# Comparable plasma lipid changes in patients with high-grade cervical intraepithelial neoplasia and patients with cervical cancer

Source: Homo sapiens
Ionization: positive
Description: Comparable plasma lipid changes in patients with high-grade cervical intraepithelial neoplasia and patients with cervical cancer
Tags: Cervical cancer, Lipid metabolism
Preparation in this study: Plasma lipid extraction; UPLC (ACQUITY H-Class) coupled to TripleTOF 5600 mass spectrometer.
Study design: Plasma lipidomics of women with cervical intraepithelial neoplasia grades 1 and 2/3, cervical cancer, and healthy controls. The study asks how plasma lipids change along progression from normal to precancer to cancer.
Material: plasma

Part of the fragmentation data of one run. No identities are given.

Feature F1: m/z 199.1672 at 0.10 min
MZ | intensity
98.9743 | 201
98.9771 | 152
98.9800 | 152
111.1144 | 152
157.9728 | 152
157.9763 | 201
158.0048 | 299
158.0136 | 999
158.0190 | 299
180.9789 | 152
199.1652 | 201

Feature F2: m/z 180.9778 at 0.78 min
MZ | intensity
98.9745 | 275
98.9815 | 138
122.9786 | 84
140.0007 | 275
140.0074 | 138
180.9772 | 999

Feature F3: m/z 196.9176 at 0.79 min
MZ | intensity
113.0317 | 98
152.9293 | 152
155.0806 | 98
155.0859 | 152
169.1065 | 98
179.1018 | 152
196.9161 | 999
196.9200 | 602

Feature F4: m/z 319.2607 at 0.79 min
MZ | intensity
236.9448 | 98
319.2593 | 999
319.2644 | 950

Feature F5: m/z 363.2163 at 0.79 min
MZ | intensity
280.9207 | 93
304.9675 | 93
309.1864 | 93
363.2119 | 999
363.2173 | 714

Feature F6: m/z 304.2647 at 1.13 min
MZ | intensity
113.0587 | 500
113.0617 | 803
199.1627 | 598
199.1727 | 803
219.1701 | 696
219.1743 | 598
219.1785 | 696
287.1448 | 304
287.2167 | 401
304.2645 | 999

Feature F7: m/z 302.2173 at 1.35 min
MZ | intensity
165.1630 | 508
189.1664 | 835
207.1718 | 508
241.9889 | 327
242.9525 | 508
284.9611 | 327
285.1781 | 327
285.1829 | 508
285.1877 | 835
285.2426 | 164
285.2640 | 164
285.2808 | 327
302.2154 | 999

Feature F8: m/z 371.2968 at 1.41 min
MZ | intensity
58.8875 | 49
129.0558 | 97
241.1746 | 97
355.0680 | 150
371.2952 | 999

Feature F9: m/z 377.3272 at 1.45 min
MZ | intensity
59.0622 | 999
59.0676 | 999
256.9635 | 281

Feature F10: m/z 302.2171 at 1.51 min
MZ | intensity
57.0386 | 244
200.9656 | 756
261.0316 | 487
284.0483 | 487
285.2211 | 487
299.6712 | 244
302.2179 | 999

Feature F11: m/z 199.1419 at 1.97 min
MZ | intensity
98.9743 | 201
98.9828 | 152
111.1173 | 98
156.0800 | 98
157.0949 | 98
157.9762 | 152
158.0100 | 700
158.0135 | 999
199.1391 | 250
199.1431 | 299

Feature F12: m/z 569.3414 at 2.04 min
MZ | intensity
184.0633 | 46
184.0690 | 144
184.0767 | 93
445.1609 | 46
445.7066 | 46
474.2819 | 46
481.9094 | 46
486.3581 | 46
507.7516 | 46
507.9395 | 46
508.8283 | 46
509.1790 | 46
509.2937 | 46
516.3134 | 46
525.8050 | 46
528.1305 | 46
569.3357 | 999
569.3458 | 664

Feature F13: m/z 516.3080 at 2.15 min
MZ | intensity
60.0632 | 51
99.1161 | 51
104.1077 | 51
350.7746 | 51
380.3185 | 51
396.8757 | 51
407.7664 | 51
411.0254 | 51
440.9341 | 51
453.9795 | 51
454.1812 | 51
454.2897 | 51
454.9524 | 51
457.2064 | 51
516.3093 | 999
516.3157 | 685

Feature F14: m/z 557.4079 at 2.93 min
MZ | intensity
498.3529 | 211
499.3406 | 999
499.3501 | 474
499.3564 | 525
499.3627 | 366
526.3043 | 160
526.7971 | 160
527.3193 | 160
557.4075 | 685

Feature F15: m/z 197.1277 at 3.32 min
MZ | intensity
72.0521 | 109
152.9291 | 217
155.0752 | 217
155.0805 | 337
197.1242 | 999

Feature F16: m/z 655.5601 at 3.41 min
MZ | intensity
59.0644 | 87
638.3000 | 87
638.3214 | 135
653.5032 | 87
655.5563 | 999
655.5672 | 999

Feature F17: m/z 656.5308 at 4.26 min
MZ | intensity
265.1561 | 36
639.4957 | 55
656.5256 | 937
656.5328 | 999

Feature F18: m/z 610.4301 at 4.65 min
MZ | intensity
355.0698 | 94
417.3722 | 162
610.4222 | 686
610.4326 | 999

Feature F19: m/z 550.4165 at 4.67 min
MZ | intensity
533.4101 | 97
541.8952 | 247
541.9116 | 247
542.4084 | 97
550.4174 | 994
550.4240 | 999

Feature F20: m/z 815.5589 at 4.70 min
MZ | intensity
779.5339 | 70
779.5615 | 93
797.5263 | 138
797.5343 | 186
797.5543 | 186
797.5662 | 231
802.5217 | 48
815.5585 | 999
815.5666 | 718

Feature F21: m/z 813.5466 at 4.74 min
MZ | intensity
795.5031 | 107
795.5270 | 220
795.5349 | 274
796.5315 | 107
813.5367 | 881
813.5447 | 719
813.5568 | 999

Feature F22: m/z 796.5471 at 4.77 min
MZ | intensity
59.0653 | 35
778.5087 | 109
778.5363 | 145
794.0707 | 71
796.5372 | 734
796.5531 | 999

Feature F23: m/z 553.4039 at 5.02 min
MZ | intensity
104.1077 | 41
535.3928 | 82
535.4713 | 82
553.4016 | 999
553.4082 | 791

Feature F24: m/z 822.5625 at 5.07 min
MZ | intensity
59.0610 | 39
804.5350 | 77
804.5510 | 120
804.5671 | 197
822.5526 | 999
822.5648 | 681

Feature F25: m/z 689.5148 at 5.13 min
MZ | intensity
177.1127 | 64
689.5055 | 999
689.5129 | 528
689.5203 | 664

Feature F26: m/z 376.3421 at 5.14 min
MZ | intensity
59.0806 | 54
267.2705 | 168
285.2830 | 109
341.2926 | 168
341.2978 | 386
341.3056 | 554
341.3109 | 277
341.3161 | 331
341.3213 | 277
359.3102 | 999
359.3209 | 722
359.3342 | 277
376.3398 | 445
376.3453 | 445

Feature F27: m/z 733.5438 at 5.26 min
MZ | intensity
161.0917 | 42
673.8458 | 42
689.1562 | 42
689.2601 | 42
689.9243 | 42
690.0764 | 42
733.5342 | 781
733.5457 | 999
733.5534 | 522

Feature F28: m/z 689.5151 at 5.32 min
MZ | intensity
345.2580 | 53
476.0151 | 53
645.8392 | 107
689.5082 | 935
689.5193 | 999

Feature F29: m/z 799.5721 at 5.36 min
MZ | intensity
284.0527 | 42
772.6178 | 84
781.4874 | 84
781.5427 | 131
781.5545 | 173
799.5660 | 999
799.5740 | 569

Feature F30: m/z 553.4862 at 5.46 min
MZ | intensity
71.0981 | 40
509.9148 | 80
536.4418 | 80
536.4516 | 124
536.4680 | 164
553.4836 | 999
553.4937 | 787

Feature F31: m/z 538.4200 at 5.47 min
MZ | intensity
281.0529 | 162
283.0485 | 252
341.0179 | 162
505.0925 | 252
521.1328 | 414
538.4200 | 999

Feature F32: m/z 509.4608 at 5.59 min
MZ | intensity
491.4214 | 103
492.4242 | 366
492.4367 | 314
509.4557 | 525
509.4652 | 999

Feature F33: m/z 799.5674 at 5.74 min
MZ | intensity
778.3932 | 63
781.5341 | 406
781.5499 | 662
781.5618 | 999
781.5776 | 313
781.5894 | 247
799.5614 | 798
799.5694 | 785

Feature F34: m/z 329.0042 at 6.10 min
MZ | intensity
98.9838 | 173
98.9866 | 215
174.9863 | 257
174.9938 | 257
176.9881 | 173
176.9918 | 173
251.0030 | 215
252.9879 | 257
252.9969 | 472
253.0014 | 257
253.0059 | 257
329.0061 | 999

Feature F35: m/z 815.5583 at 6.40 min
MZ | intensity
797.5330 | 139
797.5530 | 139
797.5689 | 105
797.5849 | 105
813.1783 | 71
815.5532 | 999
815.5652 | 999

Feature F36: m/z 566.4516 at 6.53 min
MZ | intensity
59.0654 | 49
184.0725 | 98
257.1807 | 49
301.1621 | 49
398.2561 | 49
406.9394 | 49
431.2537 | 49
448.8403 | 49
460.7995 | 49
462.8551 | 49
463.0587 | 49
478.9047 | 49
504.9085 | 49
506.3954 | 49
508.8498 | 49
517.7904 | 49
522.8632 | 49
522.9214 | 49
525.3409 | 49
531.0169 | 49
566.4493 | 999
566.4594 | 901

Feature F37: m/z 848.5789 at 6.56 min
MZ | intensity
830.5594 | 241
848.5722 | 796
848.5804 | 999

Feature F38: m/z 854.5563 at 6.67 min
MZ | intensity
676.4340 | 46
819.6102 | 92
851.9427 | 92
854.5469 | 999
854.5676 | 809

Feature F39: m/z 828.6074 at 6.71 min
MZ | intensity
722.8904 | 120
810.5716 | 425
810.5797 | 245
810.5877 | 490
810.5998 | 670
810.6078 | 490
828.6034 | 945
828.6115 | 999

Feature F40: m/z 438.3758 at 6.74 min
MZ | intensity
239.1484 | 93
421.3296 | 93
421.3470 | 336
421.3557 | 140
438.3775 | 999

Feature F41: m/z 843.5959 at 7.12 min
MZ | intensity
184.0668 | 57
809.5738 | 117
809.5818 | 89
825.5717 | 117
825.5839 | 175
825.6163 | 89
843.5881 | 999
843.6046 | 761

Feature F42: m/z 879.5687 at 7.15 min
MZ | intensity
184.0649 | 56
879.5613 | 999
879.5739 | 881

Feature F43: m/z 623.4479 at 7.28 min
MZ | intensity
58.8919 | 109
623.4478 | 999

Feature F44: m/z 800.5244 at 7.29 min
MZ | intensity
184.0726 | 56
523.4742 | 175
782.5497 | 113
800.5167 | 931
800.5247 | 999
800.5327 | 643

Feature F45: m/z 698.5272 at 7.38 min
MZ | intensity
59.0687 | 23
698.5264 | 894
698.5376 | 999

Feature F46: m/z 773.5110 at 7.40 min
MZ | intensity
773.4033 | 83
773.4544 | 129
773.4741 | 258
773.4819 | 216
773.4897 | 820
773.5015 | 782
773.5212 | 999
773.5369 | 346
773.5487 | 254
773.5762 | 212
773.5880 | 212
773.5998 | 341
773.6116 | 425

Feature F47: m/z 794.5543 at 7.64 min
MZ | intensity
703.5744 | 115
776.5428 | 115
794.5526 | 999
794.5645 | 884

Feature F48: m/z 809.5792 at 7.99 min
MZ | intensity
184.0745 | 47
185.0765 | 47
809.5723 | 999
809.5803 | 890

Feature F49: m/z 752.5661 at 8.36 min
MZ | intensity
184.0727 | 999
369.3578 | 999
573.5461 | 999
588.8773 | 999
611.5105 | 999
627.5146 | 999
632.9877 | 999
669.1326 | 999
672.9280 | 999
690.3870 | 999
690.8511 | 999
700.6750 | 999
700.8358 | 999
708.7465 | 999
722.7321 | 999

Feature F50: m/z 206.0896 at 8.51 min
MZ | intensity
57.0790 | 39
94.0320 | 39
146.9126 | 121
146.9228 | 78
149.0179 | 200
149.0231 | 278
149.0265 | 321
150.0217 | 239
150.0268 | 999
150.0355 | 200
206.0889 | 121

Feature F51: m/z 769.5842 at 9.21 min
MZ | intensity
229.1199 | 42
348.1860 | 42
731.5938 | 84
751.5622 | 84
769.5794 | 609
769.5951 | 999
